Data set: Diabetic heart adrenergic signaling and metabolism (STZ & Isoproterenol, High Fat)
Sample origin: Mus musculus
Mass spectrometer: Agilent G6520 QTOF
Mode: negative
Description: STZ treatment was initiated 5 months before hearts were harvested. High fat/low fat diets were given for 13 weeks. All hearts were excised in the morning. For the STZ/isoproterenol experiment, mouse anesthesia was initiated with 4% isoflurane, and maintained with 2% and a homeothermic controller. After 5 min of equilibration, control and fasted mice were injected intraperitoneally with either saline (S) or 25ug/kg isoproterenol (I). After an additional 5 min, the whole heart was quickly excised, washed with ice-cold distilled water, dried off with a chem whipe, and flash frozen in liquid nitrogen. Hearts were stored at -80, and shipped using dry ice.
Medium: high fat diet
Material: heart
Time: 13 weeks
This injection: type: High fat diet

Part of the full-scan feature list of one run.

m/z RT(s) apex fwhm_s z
300.044 1170 4.6e3 10 -
364.996 1170 3.0e3 7 -
152.991 1170 1.2e3 8 -
464.908 1170 1.0e3 8 -
274.977 1170 9.4e2 11 -
256.964 1170 9.0e2 7 -
250.974 1170 8.9e2 8 -
334.942 1171 1.2e3 13 -
380.966 1171 1.2e3 6 -
530.084 1171 8.9e2 6 1
415.034 1171 8.2e2 12 -
386.926 1172 3.7e3 7 1
529.092 1172 3.2e3 10 -
290.936 1172 2.0e3 11 -
360.085 1172 9.0e2 29 -
404.932 1173 3.1e3 10 -
391.564 1173 1.8e3 14 2
431.028 1174 4.5e3 8 -
435.059 1174 3.6e3 28 1
822.089 1174 1.8e3 14 1
453.009 1174 1.4e3 9 -
156.940 1174 1.0e3 32 -
264.029 1174 1.0e3 12 -
792.123 1174 8.1e2 13 -
111.006 1175 1.8e3 8 -
263.001 1175 1.4e3 16 -
129.018 1175 1.3e3 9 -
495.049 1175 1.2e3 12 -
264.034 1175 9.6e2 8 -
513.034 1176 3.1e3 26 -
525.065 1176 1.1e3 9 -
554.105 1176 8.3e2 5 -
341.007 1176 8.2e2 10 -
359.082 1177 3.2e3 27 -
519.042 1177 3.1e3 8 1
316.974 1177 2.4e3 10 -
481.033 1177 2.1e3 8 -
262.999 1177 1.9e3 12 -
336.992 1177 1.7e3 13 -
332.960 1177 1.1e3 13 -
312.904 1177 9.6e2 10 -
318.973 1177 9.2e2 12 -
286.962 1178 2.4e3 7 -
198.996 1178 2.3e3 13 -
511.013 1178 1.7e3 9 -
541.025 1178 9.1e2 8 -
526.988 1178 8.5e2 7 -
302.938 1178 8.2e2 9 -
414.972 1179 1.3e3 9 -
332.968 1179 1.1e3 11 -
318.085 1180 9.7e2 9 -
116.954 1180 9.3e2 7 -
160.960 1180 8.6e2 23 -
194.904 1181 1.9e3 56 -
134.044 1181 1.6e3 12 -
489.271 1181 9.4e2 40 1
174.951 1182 1.4e3 20 -
310.897 1182 9.5e2 19 -
206.064 1183 1.4e3 14 -
247.040 1184 1.2e3 9 -
664.105 1184 1.1e3 8 1
295.088 1185 1.9e3 24 -
248.926 1185 1.1e3 6 -
265.103 1185 8.5e2 8 -
110.984 1186 2.9e3 9 -
188.959 1186 1.8e3 7 -
366.917 1186 1.3e3 5 -
356.985 1186 1.2e3 9 -
118.940 1187 3.0e3 9 -
168.987 1187 1.8e3 21 -
134.911 1187 1.5e3 9 -
272.878 1187 1.1e3 51 -
252.911 1188 1.6e3 5 -
236.979 1188 9.6e2 8 -
402.915 1188 9.3e2 14 -
709.099 1189 4.7e3 8 1
247.043 1189 1.8e3 20 -
731.079 1189 1.3e3 7 -
420.989 1190 1.2e3 9 -
236.019 1191 2.9e3 10 -
401.000 1191 2.0e3 8 -
504.067 1191 1.1e3 8 -
382.984 1191 9.7e2 12 -
308.070 1191 8.8e2 15 -
272.084 1192 3.7e3 12 1
478.976 1192 2.3e3 9 -
386.024 1192 1.3e3 11 -
661.117 1192 1.3e3 12 1
257.920 1192 1.1e3 41 -
935.164 1192 9.9e2 8 1
612.355 1192 9.4e2 14 -
210.992 1192 8.8e2 8 -
280.019 1192 8.3e2 9 -
655.096 1193 3.6e3 12 -
345.005 1193 1.9e3 11 -
338.041 1193 1.1e3 12 -
671.069 1194 3.3e3 12 1
171.062 1194 1.5e3 10 -
693.049 1194 9.9e2 10 -
307.073 1195 1.9e3 29 -
138.938 1195 1.4e3 38 -
348.907 1195 1.1e3 7 -
396.856 1195 9.9e2 13 -
258.916 1196 3.3e3 159 1
197.953 1196 8.5e2 16 -
198.951 1197 3.0e3 19 -
287.942 1197 1.7e3 7 -
174.949 1197 1.2e3 18 -
656.102 1197 9.6e2 14 -
366.918 1198 2.6e3 6 -
508.101 1198 1.8e3 9 -
449.281 1199 8.5e2 36 -
336.893 1200 1.9e3 50 -
455.089 1200 1.8e3 12 -
487.277 1200 1.3e3 26 -
122.966 1200 1.2e3 25 -
434.287 1201 8.4e2 35 -
310.896 1202 1.8e3 14 1
196.900 1202 1.7e3 15 -
959.957 1202 9.6e2 104 -
234.918 1202 3.8e3 14 -
233.920 1202 3.5e3 16 -
364.883 1202 1.6e3 14 -
268.896 1202 9.0e2 9 -
325.015 1202 8.3e2 9 -
292.886 1203 3.3e3 15 1
214.911 1203 1.8e3 17 -
312.899 1203 1.1e3 9 -
580.038 1203 1.0e3 10 -
156.942 1205 9.8e2 18 -
173.954 1206 1.1e3 66 -
174.952 1208 1.5e3 7 -
423.022 1208 1.4e3 12 -
116.956 1208 1.2e3 37 -
337.049 1208 1.0e3 9 -
359.082 1210 2.0e3 7 -
513.036 1210 1.7e3 11 1
304.054 1211 3.1e3 10 1
390.015 1211 1.3e3 7 -
432.011 1211 1.2e3 8 -
421.978 1211 1.2e3 10 -
657.952 1211 1.0e3 10 -
441.961 1211 9.9e2 10 -
428.042 1212 2.5e3 11 -
419.981 1212 2.5e3 11 -
513.032 1212 2.1e3 6 1
385.000 1212 1.3e3 11 -
150.976 1212 1.3e3 9 -
737.072 1212 9.3e2 8 -
449.025 1212 8.5e2 8 -
210.997 1213 4.7e3 11 1
561.967 1213 3.7e3 9 1
704.140 1213 3.6e3 7 -
731.062 1213 3.5e3 9 1
435.058 1213 2.5e3 9 1
653.128 1213 1.6e3 7 -
1062.148 1213 1.3e3 8 -
138.977 1213 1.2e3 12 -
639.944 1213 1.2e3 9 -
701.094 1213 1.1e3 8 -
383.051 1213 1.1e3 12 -
565.174 1213 1.1e3 10 -
386.011 1213 9.7e2 11 -
372.045 1213 9.3e2 12 -
360.068 1214 3.7e3 11 -
516.045 1214 3.6e3 7 -
450.024 1214 3.2e3 11 1
753.064 1214 2.0e3 8 1
730.106 1214 1.3e3 8 -
439.046 1214 1.2e3 10 -
717.064 1214 1.2e3 6 -
509.988 1214 1.1e3 11 1
527.996 1214 9.9e2 10 1
192.987 1214 9.8e2 10 -
707.126 1214 9.7e2 7 -
577.060 1214 8.3e2 11 -
576.066 1215 3.0e3 8 -
485.983 1215 1.8e3 7 -
487.990 1215 1.2e3 6 -
828.992 1215 1.2e3 4 -
835.042 1215 8.7e2 4 -
604.058 1216 2.4e3 8 -
813.061 1216 1.4e3 7 -
529.987 1216 1.2e3 7 -
545.948 1216 1.0e3 5 -
459.043 1217 3.1e3 6 -
588.064 1217 2.1e3 11 1
459.993 1218 3.5e3 6 -
585.964 1218 1.4e3 6 -
603.949 1218 1.4e3 116 -
256.231 1218 1.0e3 121 -
583.954 1218 1.0e3 5 -
683.937 1218 9.6e2 6 -
372.849 1219 1.4e3 7 -
114.931 1220 3.7e3 8 -
113.934 1220 1.2e3 6 -
196.917 1220 8.2e2 6 -
316.872 1220 8.1e2 6 -
121.027 1221 1.8e3 7 -
220.896 1221 1.0e3 36 -
1033.922 1222 4.2e3 8 1
280.904 1222 1.0e3 32 -
165.015 1223 1.0e3 9 -
96.968 1224 3.7e3 47 -
360.869 1224 1.2e3 31 -
318.870 1224 1.2e3 40 -
330.878 1225 2.5e3 30 -
352.851 1225 2.1e3 37 -
414.838 1225 1.2e3 26 -
316.867 1226 1.2e3 7 -
412.861 1226 8.7e2 15 -
255.909 1226 8.5e2 34 -
232.903 1227 4.6e3 21 -
336.881 1227 3.5e3 32 -
156.933 1227 2.6e3 51 -
158.926 1227 1.7e3 20 -
298.866 1228 1.2e3 34 -
340.870 1228 1.1e3 34 -
134.892 1228 8.6e2 5 -
436.813 1229 2.7e3 27 -
1017.952 1229 2.6e3 30 1
238.898 1229 1.2e3 17 -
237.897 1229 9.8e2 11 -
496.791 1229 8.8e2 10 -
312.882 1230 3.5e3 13 -
118.949 1230 2.9e3 47 -
514.773 1230 1.1e3 23 -
354.840 1230 1.0e3 19 -
454.820 1231 1.3e3 18 -
134.920 1232 1.0e3 16 -
291.028 1232 1.0e3 26 -
478.812 1232 9.6e2 38 -
436.809 1233 2.4e3 8 1
358.873 1233 1.2e3 39 -
505.252 1233 9.9e2 57 -
78.958 1234 4.6e3 54 -
178.960 1234 8.6e2 6 -
428.845 1234 8.1e2 22 -
394.839 1236 2.7e3 28 -
214.887 1236 2.0e3 29 -
454.815 1236 1.3e3 16 -
315.875 1236 1.2e3 37 -
237.898 1236 1.1e3 39 -
396.843 1236 1.0e3 23 -
999.906 1236 9.4e2 36 -
356.844 1237 3.6e3 24 -
200.941 1237 1.3e3 15 -
492.784 1237 8.1e2 28 -
434.823 1238 2.3e3 13 -
276.886 1239 1.4e3 36 -
298.861 1239 1.1e3 10 -
282.246 1239 1.0e3 100 -
178.966 1240 8.3e2 4 -
374.841 1241 4.6e3 37 -
316.873 1241 1.4e3 31 -
326.981 1241 9.0e2 22 -
278.858 1242 9.4e2 23 -
238.895 1242 8.7e2 8 -
347.040 1242 8.4e2 14 -
376.834 1243 1.3e3 39 -
194.936 1244 3.8e3 8 -
392.851 1244 1.5e3 32 -
175.943 1244 9.5e2 42 -
375.841 1244 8.8e2 31 -
274.872 1245 1.3e3 11 -
297.865 1245 1.1e3 36 -
412.852 1245 9.2e2 16 -
452.816 1245 8.6e2 17 -
178.882 1246 1.2e3 39 -
256.901 1246 1.0e3 7 -
134.892 1247 1.2e3 15 -
512.783 1247 9.0e2 31 -
256.897 1247 8.8e2 14 -
134.919 1247 8.4e2 14 -
450.827 1249 1.7e3 48 -
338.879 1250 1.9e3 47 -
274.875 1251 1.4e3 10 -
152.924 1251 1.4e3 35 -
286.909 1254 8.2e2 8 -
200.944 1255 1.2e3 19 -
476.822 1255 1.2e3 19 -
392.857 1257 1.1e3 12 -
372.850 1258 4.2e3 33 1
330.890 1258 2.8e3 20 -
433.818 1258 1.1e3 9 -
398.846 1258 1.1e3 28 -
158.935 1258 9.1e2 7 -
390.860 1259 3.0e3 30 -
235.909 1259 1.9e3 38 -
354.843 1259 1.7e3 29 -
276.881 1259 1.6e3 12 -
396.850 1259 1.0e3 20 -
476.816 1260 1.4e3 45 -
178.960 1260 1.0e3 22 -
260.905 1260 9.9e2 11 -
432.815 1261 2.3e3 25 1
295.874 1261 1.5e3 24 -
263.000 1264 3.8e3 38 -
136.937 1265 2.0e3 22 -
384.958 1265 1.5e3 23 -
138.933 1265 8.4e2 14 -
134.892 1266 1.3e3 8 -
201.022 1266 1.0e3 27 -
274.878 1267 1.2e3 18 -
194.907 1268 3.9e3 15 -
338.883 1269 1.1e3 17 -
195.900 1272 8.2e2 21 -
396.857 1273 1.7e3 35 -
116.952 1274 1.5e3 30 -
196.910 1275 1.3e3 34 -
233.920 1278 3.8e3 26 -
332.853 1278 1.2e3 20 -
487.273 1279 1.2e3 46 -
112.935 1280 1.5e3 10 -
461.264 1280 1.4e3 38 -
257.919 1280 9.5e2 37 -
310.895 1281 2.6e3 26 -
335.894 1281 9.6e2 31 -
282.246 1281 9.4e2 81 -
288.905 1282 4.1e3 25 -
134.893 1283 1.1e3 8 -
366.883 1283 9.8e2 16 -
336.890 1284 2.9e3 33 -
476.083 1285 2.2e3 11 1
433.287 1285 1.9e3 85 -
370.857 1285 8.8e2 10 -
338.888 1286 9.5e2 8 -
138.937 1286 9.1e2 44 -
260.913 1287 8.9e2 19 -
292.886 1288 4.2e3 28 -
156.940 1288 1.4e3 20 -
176.898 1288 1.1e3 9 -
210.926 1289 2.2e3 25 -
364.882 1289 1.8e3 24 -
268.895 1289 8.6e2 16 -
214.910 1290 1.9e3 30 -
287.906 1290 1.4e3 28 -
293.884 1290 9.7e2 23 -
294.880 1290 8.9e2 23 -
580.033 1291 9.8e2 41 -
358.116 1293 2.3e3 8 -
407.272 1293 1.8e3 101 -
344.104 1293 1.8e3 7 -
531.063 1293 8.4e2 8 -
350.854 1295 3.5e3 8 1
192.907 1295 1.8e3 7 -
247.048 1295 1.3e3 10 -
177.891 1295 1.3e3 6 -
195.902 1296 4.5e3 8 -
384.025 1296 4.4e3 9 -
116.928 1296 4.3e3 10 -
399.998 1296 1.8e3 9 -
440.020 1296 1.7e3 10 -
420.001 1296 1.1e3 8 -
136.889 1297 2.1e3 9 -
159.890 1297 1.2e3 9 -
178.885 1297 1.1e3 5 -
732.065 1298 2.9e3 11 -
421.995 1298 9.2e2 9 -
462.960 1298 8.8e2 38 -
748.039 1299 1.1e3 10 1
420.961 1300 1.6e3 36 -
448.960 1300 1.2e3 6 -
405.996 1300 1.1e3 13 -
78.958 1301 1.5e3 27 -
1058.123 1302 1.3e3 13 -
482.962 1302 8.6e2 34 -
719.040 1303 2.7e3 28 -
581.960 1303 2.1e3 25 -
138.977 1303 1.5e3 37 -
388.989 1303 1.2e3 23 -
1082.068 1303 1.1e3 22 -
385.990 1304 2.1e3 36 -
484.973 1304 1.8e3 25 -
1103.049 1304 1.3e3 24 1
705.119 1304 1.2e3 24 1
96.968 1305 1.5e3 36 -
432.995 1305 1.5e3 22 -
747.311 1305 1.4e3 8 -
740.035 1305 1.3e3 28 -
1067.089 1305 1.3e3 11 -
720.029 1305 8.7e2 11 -
959.956 1305 8.5e2 110 -
703.059 1306 1.8e3 28 -
640.927 1306 1.7e3 23 1
756.028 1306 1.5e3 28 -
312.893 1306 9.7e2 14 -
504.981 1307 4.1e3 24 1
1081.069 1307 2.4e3 24 -
563.951 1307 1.9e3 23 -
582.960 1307 1.2e3 23 -
578.049 1307 8.6e2 29 -
1087.075 1308 1.9e3 26 -
528.980 1308 1.8e3 32 -
747.307 1308 1.6e3 16 1
451.006 1309 3.8e3 34 -
267.068 1309 2.5e3 30 1
386.988 1309 1.7e3 34 -
725.043 1309 8.2e2 19 -
577.047 1310 3.4e3 24 -
